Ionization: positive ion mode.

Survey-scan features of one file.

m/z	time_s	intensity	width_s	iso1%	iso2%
145.054	72	7.1e0	5	-	-
490.188	72	2.4e1	5	-	-
125.019	72	1.2e1	4	-	-
247.038	73	4.1e1	5	-	-
129.032	73	3.8e1	4	-	-
503.960	73	1.0e1	5	-	-
602.053	73	6.1e0	5	-	-
219.102	74	9.1e0	6	-	-
104.110	75	2.6e1	5	-	-
113.971	76	1.3e1	5	-	-
111.030	76	1.9e1	8	-	-
202.952	77	1.6e1	4	-	-
460.211	77	7.6e1	6	-	-
396.035	77	4.2e1	5	-	-
356.160	78	6.5e1	4	-	-
101.044	79	8.9e0	2	-	-
130.971	80	3.1e1	6	-	-
116.066	81	8.3e0	4	-	-
141.963	82	7.0e1	9	-	-
433.014	82	1.2e1	4	-	-
603.073	83	6.1e0	4	-	-
276.010	84	1.4e1	5	-	-
158.964	84	5.0e1	5	-	-
497.026	84	6.1e0	5	-	-
104.056	85	3.3e1	5	-	-
311.082	85	1.4e1	2	-	-
354.105	86	1.4e1	2	-	-
111.025	86	2.5e1	7	-	-
141.021	87	2.9e1	3	-	-
113.034	87	2.8e1	4	-	-
222.076	87	2.9e1	4	-	-
182.969	87	9.1e0	4	-	-
127.050	88	1.2e1	5	-	-
140.039	89	9.1e0	4	-	-
224.107	89	1.1e1	3	-	-
123.016	89	9.1e0	5	-	-
407.026	90	2.0e1	3	-	-
114.970	90	7.7e0	4	-	-
133.067	90	1.8e1	5	-	-
450.989	91	8.6e1	4	-	-
222.064	91	7.9e1	5	-	-
431.047	91	5.8e1	6	-	-
421.026	91	3.1e1	7	-	-
123.047	91	1.2e1	5	-	-
113.027	91	8.5e1	5	-	-
187.026	91	4.2e1	7	-	-
123.073	91	5.1e0	3	-	-
134.041	92	1.5e1	8	-	-
157.019	92	6.7e1	5	-	-
440.995	92	4.7e1	5	-	-
111.021	92	2.6e1	5	-	-
445.981	93	1.1e1	3	-	-
189.057	93	7.1e0	5	-	-
201.960	94	2.8e1	8	-	-
232.988	94	1.2e1	6	-	-
292.952	94	1.0e1	5	-	-
101.048	95	9.8e0	4	-	-
177.036	95	7.1e0	5	-	-
203.045	95	6.1e0	4	-	-
201.043	96	5.4e1	5	-	-
229.148	96	2.6e1	3	-	-
130.961	96	1.9e1	5	-	-
133.059	96	1.4e1	3	-	-
382.053	97	1.2e1	3	-	-
223.057	97	5.1e0	5	-	-
247.044	98	9.1e0	4	-	-
247.053	98	1.0e1	5	-	-
340.095	98	8.1e0	3	-	-
145.959	99	1.4e1	3	-	-
182.973	99	1.5e1	3	-	-
149.958	99	7.1e0	4	-	-
162.099	100	8.1e0	4	-	-
101.040	101	7.1e0	5	-	-
102.053	101	4.1e0	3	-	-
128.956	101	1.6e1	8	-	-
396.020	101	1.2e1	3	-	-
344.112	102	4.1e0	2	-	-
164.076	103	2.2e1	3	-	-
215.008	103	1.2e1	6	-	-
771.148	103	9.1e0	3	-	-
213.953	103	3.0e0	4	-	-
117.931	103	7.1e0	5	-	-
129.028	104	2.6e1	5	-	-
143.964	104	2.3e1	4	-	-
250.042	104	1.1e1	4	-	-
142.961	104	9.0e0	3	-	-
159.971	105	1.1e1	4	-	-
133.057	105	6.7e0	5	-	-
213.953	105	3.0e0	4	-	-
127.050	106	1.6e1	4	-	-
127.043	107	1.2e1	3	-	-
101.050	107	1.0e1	4	-	-
106.053	107	8.1e0	4	-	-
130.056	108	6.6e1	4	-	-
157.028	108	9.9e0	5	-	-
158.967	109	8.7e1	16	-	-
190.076	109	7.6e1	5	-	-
343.097	109	2.2e1	3	-	-
155.038	109	1.3e1	5	-	-
114.970	109	9.1e0	5	-	-
130.972	110	4.4e1	10	-	-
149.958	110	1.2e1	3	-	-
113.037	110	2.7e1	5	-	-
169.010	110	7.0e0	4	-	-
141.960	111	8.2e1	7	-	-
157.996	111	1.0e1	4	-	-
130.007	111	8.1e0	4	-	-
123.046	113	3.4e1	2	-	-
119.053	113	2.7e1	3	-	-
189.954	114	1.9e1	4	-	-
175.094	114	1.5e1	4	-	-
145.957	115	1.1e1	5	-	-
111.026	115	3.4e1	4	-	-
229.156	115	2.3e1	5	-	-
158.963	116	7.9e1	13	-	-
643.221	117	1.2e1	7	-	-
320.026	117	1.2e1	4	-	-
121.068	118	6.5e1	3	-	-
138.097	118	4.5e1	4	-	-
128.961	120	2.1e1	4	-	-
141.964	120	6.9e1	8	-	-
113.966	120	2.9e1	4	-	-
229.143	121	1.6e1	2	-	-
509.154	122	1.2e1	3	-	-
474.178	122	1.5e1	5	-	-
141.959	125	6.8e1	3	-	-
100.516	126	7.1e0	3	-	-
113.966	126	2.5e1	8	-	-
158.002	126	2.4e1	4	-	-
276.024	127	2.9e0	5	-	-
128.952	128	1.7e1	3	-	-
112.025	128	6.1e0	5	-	-
130.972	129	5.8e1	11	-	-
423.128	129	2.7e1	4	-	-
145.051	130	9.3e0	3	-	-
203.087	131	5.4e1	2	-	-
102.014	131	1.3e1	4	-	-
149.962	131	9.7e0	6	-	-
126.971	132	6.1e0	5	-	-
156.973	133	1.1e1	6	-	-
110.017	133	6.2e0	5	-	-
111.027	134	3.6e1	6	-	-
100.515	134	6.5e0	5	-	-
147.065	135	6.8e0	5	-	-
145.920	135	5.4e0	5	-	-
186.962	135	4.5e1	7	-	-
101.040	136	1.3e1	4	-	-
151.957	136	6.6e0	5	-	-
166.085	137	2.2e1	5	-	-
139.959	138	6.1e0	5	-	-
100.511	139	5.9e0	5	-	-
113.968	140	2.8e1	2	-	-
158.007	140	3.0e1	3	-	-
234.972	140	7.1e0	6	-	-
130.007	141	6.3e0	6	-	-
286.146	141	3.9e1	5	-	-
325.090	142	4.7e1	4	-	-
159.965	142	1.4e1	5	-	-
739.632	142	1.0e1	3	-	-
129.042	142	8.1e0	8	-	-
101.055	143	9.6e0	5	-	-
113.969	144	3.1e1	4	-	-
156.970	144	1.1e1	6	-	-
128.952	145	1.9e1	5	-	-
172.003	146	1.1e1	4	-	-
703.183	146	3.0e0	5	-	-
448.129	146	2.2e1	3	-	-
148.056	147	4.6e0	5	-	-
147.046	147	4.1e0	4	-	-
117.951	148	6.1e0	3	-	-
102.011	149	1.1e1	4	-	-
275.119	149	3.0e1	4	-	-
112.030	150	9.7e0	4	-	-
110.018	150	1.4e1	10	-	-
149.946	150	1.3e1	4	-	-
111.961	150	3.0e0	4	-	-
113.967	151	3.2e1	4	-	-
100.517	151	7.1e0	4	-	-
149.066	153	8.7e1	3	-	-
166.401	153	6.9e1	2	-	-
131.056	153	4.1e1	4	-	-
338.096	153	1.2e1	4	-	-
156.959	153	7.1e0	4	-	-
112.015	155	1.5e1	7	-	-
139.035	156	1.6e1	4	-	-
102.012	156	6.1e0	5	-	-
156.970	156	1.5e1	7	-	-
142.966	157	1.1e1	8	-	-
101.049	157	1.2e1	6	-	-
111.024	158	5.5e1	8	-	-
114.969	158	1.7e1	4	-	-
308.088	158	1.1e1	4	-	-
102.028	158	7.1e0	3	-	-
158.002	158	1.7e1	4	-	-
165.054	160	8.5e0	5	-	-
144.991	160	4.1e0	5	-	-
114.972	160	1.3e1	5	-	-
201.023	161	1.1e1	4	-	-
139.025	162	1.5e1	10	-	-
107.068	162	3.0e0	5	-	-
101.040	163	8.1e0	7	-	-
100.511	164	1.2e1	9	-	-
130.027	164	7.1e0	5	-	-
130.970	165	6.6e1	11	-	-
111.026	165	5.6e1	9	-	-
158.079	166	2.1e1	5	-	-
114.968	166	1.4e1	7	-	-
236.948	166	1.2e1	4	-	-
158.006	167	2.2e1	5	-	-
145.928	168	1.2e1	3	-	-
193.920	168	4.1e0	5	-	-
151.951	168	4.3e0	6	-	-
147.065	169	5.1e0	4	-	-
119.058	169	5.3e0	4	-	-
113.967	171	2.7e1	5	-	-
339.085	171	1.7e1	5	-	-
112.012	171	1.4e1	4	-	-
129.045	171	7.1e0	3	-	-
113.024	171	5.1e0	5	-	-
155.035	171	1.4e1	4	-	-
139.034	173	1.5e1	4	-	-
102.010	173	5.5e0	4	-	-
110.023	174	1.3e1	8	-	-
158.011	175	2.5e1	6	-	-
142.954	175	7.1e0	2	-	-
112.032	175	8.9e0	5	-	-
117.934	175	8.1e0	4	-	-
149.963	176	1.2e1	6	-	-
100.507	176	4.1e0	4	-	-
342.201	176	2.1e1	3	-	-
112.012	176	1.5e1	4	-	-
235.042	179	1.7e1	5	-	-
112.020	180	2.5e1	4	-	-
130.011	180	1.5e1	7	-	-
102.020	180	1.1e1	5	-	-
130.970	180	8.2e1	17	-	-
128.953	181	2.9e1	5	-	-
169.969	181	1.0e1	6	-	-
140.961	181	5.1e0	6	-	-
113.967	181	4.0e1	9	-	-
224.009	181	4.1e0	5	-	-
139.023	184	1.3e1	11	-	-
112.507	184	5.1e0	4	-	-
142.960	185	5.1e0	7	-	-
114.069	185	3.9e0	7	-	-
141.964	185	6.4e1	27	-	-
112.025	185	1.5e1	6	-	-
113.964	186	2.9e1	5	-	-
117.948	186	6.1e0	2	-	-
100.504	186	7.1e0	5	-	-
119.049	186	6.3e0	3	-	-
100.013	187	4.1e0	5	-	-
169.987	188	8.1e0	3	-	-
241.878	188	7.1e0	5	-	-
127.054	188	5.0e0	5	-	-
111.524	189	4.1e0	4	-	-
113.967	190	3.2e1	9	-	-
187.971	191	6.6e0	4	-	-
159.095	191	1.7e1	3	-	-
211.071	192	5.1e0	6	-	-
141.961	192	5.8e1	7	-	-
207.065	193	7.7e1	3	-	-
128.954	194	2.0e1	5	-	-
110.018	194	2.2e1	10	-	-
111.024	195	6.1e1	22	-	-
396.063	195	1.9e1	4	-	-
102.002	195	6.1e0	4	-	-
409.081	196	9.1e1	3	-	-
110.023	196	1.7e1	6	-	-
129.050	196	1.1e1	5	-	-
210.945	196	9.1e0	3	-	-
143.963	198	9.1e0	3	-	-
172.008	199	1.8e1	4	-	-
114.963	199	8.1e0	3	-	-
186.960	200	4.9e1	4	-	-
170.058	200	2.2e1	4	-	-
149.954	200	1.3e1	4	-	-
227.168	201	8.4e1	3	-	-
110.016	201	1.6e1	3	-	-
538.969	201	1.1e1	4	-	-
482.042	202	5.3e1	4	-	-
145.034	202	1.8e1	3	-	-
361.094	204	4.1e1	5	-	-
145.084	204	4.4e1	3	-	-
233.988	205	6.9e1	3	-	-
534.059	205	9.1e0	2	-	-
112.014	207	1.8e1	9	-	-
154.994	208	1.6e1	5	-	-
114.969	208	1.1e1	5	-	-
186.964	209	4.6e1	4	-	-
381.120	209	2.9e1	4	-	-
130.968	210	7.9e1	5	-	-
111.024	210	5.9e1	15	-	-
158.002	210	2.2e1	4	-	-
171.989	210	1.2e1	5	-	-
297.060	210	6.1e1	5	-	-
145.928	211	7.7e0	5	-	-
112.017	211	2.2e1	8	-	-
130.973	212	6.1e1	5	-	-
201.018	212	8.1e0	4	-	-
351.052	213	5.1e0	4	-	-
387.082	213	2.1e1	4	-	-
439.985	214	5.3e1	4	-	-
100.512	214	9.8e0	8	-	-
443.045	214	5.4e0	6	-	-
113.970	214	3.1e1	12	-	-
377.174	215	3.2e1	3	-	-
141.964	216	5.4e1	18	-	-
595.139	216	2.0e1	4	-	-
438.185	218	2.9e1	4	-	-
177.056	219	7.0e1	5	-	-
110.026	219	2.5e1	4	-	-
172.003	219	1.5e1	4	-	-
130.019	220	7.1e0	4	-	-
111.022	220	6.2e1	9	-	-
111.980	220	6.1e0	6	-	-
130.969	221	6.8e1	14	-	-
128.959	221	2.8e1	15	-	-
113.969	222	2.8e1	6	-	-
114.969	222	8.3e0	8	-	-
143.954	224	1.3e1	6	-	-
172.001	225	1.7e1	5	-	-
110.016	225	2.2e1	6	-	-
100.512	226	8.1e0	4	-	-
406.166	227	6.9e1	7	-	-
154.973	227	9.1e0	4	-	-
1314.149	227	9.1e0	5	-	-
1794.241	228	5.5e1	3	-	-
581.747	228	4.7e1	5	-	-
724.062	228	3.9e1	7	-	-
1505.739	229	9.1e0	4	-	-
406.148	229	4.1e1	4	-	-
608.628	230	8.0e1	3	-	-
111.019	231	4.4e1	3	-	-
615.126	231	2.9e1	3	-	-
112.021	232	2.3e1	7	-	-
1199.215	232	8.6e1	6	-	-
227.164	235	8.5e1	4	-	-
635.121	236	4.5e1	4	-	-
492.095	236	8.3e0	3	-	-
759.242	238	1.1e1	3	-	-
130.970	239	7.0e1	13	-	-
111.023	239	5.9e1	13	-	-
171.997	239	1.9e1	5	-	-
524.147	239	7.1e0	4	-	-
583.177	241	2.2e1	5	-	-
141.963	242	6.4e1	8	-	-
127.037	243	1.9e1	3	-	-
569.039	244	4.9e1	4	-	-
280.016	244	1.1e1	4	-	-
590.660	244	1.1e1	4	-	-
1696.338	245	6.5e1	3	-	-
727.207	245	4.8e1	3	-	-
549.034	247	3.3e1	4	-	-
111.017	249	4.2e1	7	-	-
1153.245	249	5.2e1	5	-	-
1185.188	249	3.9e1	4	-	-
159.979	249	9.3e0	5	-	-
1153.265	250	5.7e1	5	-	-
330.556	250	7.4e1	4	-	-
303.142	250	4.3e1	3	-	-
158.005	250	2.3e1	4	-	-
603.109	251	4.2e1	4	-	-
307.098	251	7.1e0	4	-	-
900.159	251	1.8e1	3	-	-
186.962	253	4.7e1	4	-	-
130.968	254	6.3e1	4	-	-
156.973	255	8.4e0	4	-	-
110.022	256	2.1e1	4	-	-
1784.345	257	8.3e1	3	-	-
598.421	258	6.2e1	4	-	-
1240.193	258	1.9e1	2	-	-
101.046	258	9.1e0	7	-	-
449.104	258	7.0e1	6	-	-
612.119	260	9.1e0	4	-	-
130.973	260	6.6e1	6	-	-
182.984	260	2.6e1	10	-	-
141.961	261	4.1e1	9	-	-
112.008	261	1.5e1	3	-	-
114.972	261	8.1e0	4	-	-
110.017	261	2.8e1	4	-	-
113.969	261	2.5e1	7	-	-
111.023	262	7.7e1	13	-	-
149.958	262	8.1e0	3	-	-
128.953	262	1.8e1	6	-	-
105.036	263	9.0e1	3	-	-
541.153	263	8.1e0	5	-	-
629.476	265	5.1e1	4	-	-
579.165	267	5.2e1	4	-	-
565.164	268	9.1e1	3	-	-
141.961	268	5.8e1	3	-	-
156.969	268	1.4e1	4	-	-
365.110	269	2.3e1	3	-	-
158.008	269	3.3e1	5	-	-
112.018	270	2.8e1	7	-	-
154.983	270	1.3e1	2	-	-
145.964	270	5.1e0	4	-	-
100.513	271	1.1e1	7	-	-
398.176	271	8.8e0	3	-	-
141.957	271	3.8e1	4	-	-
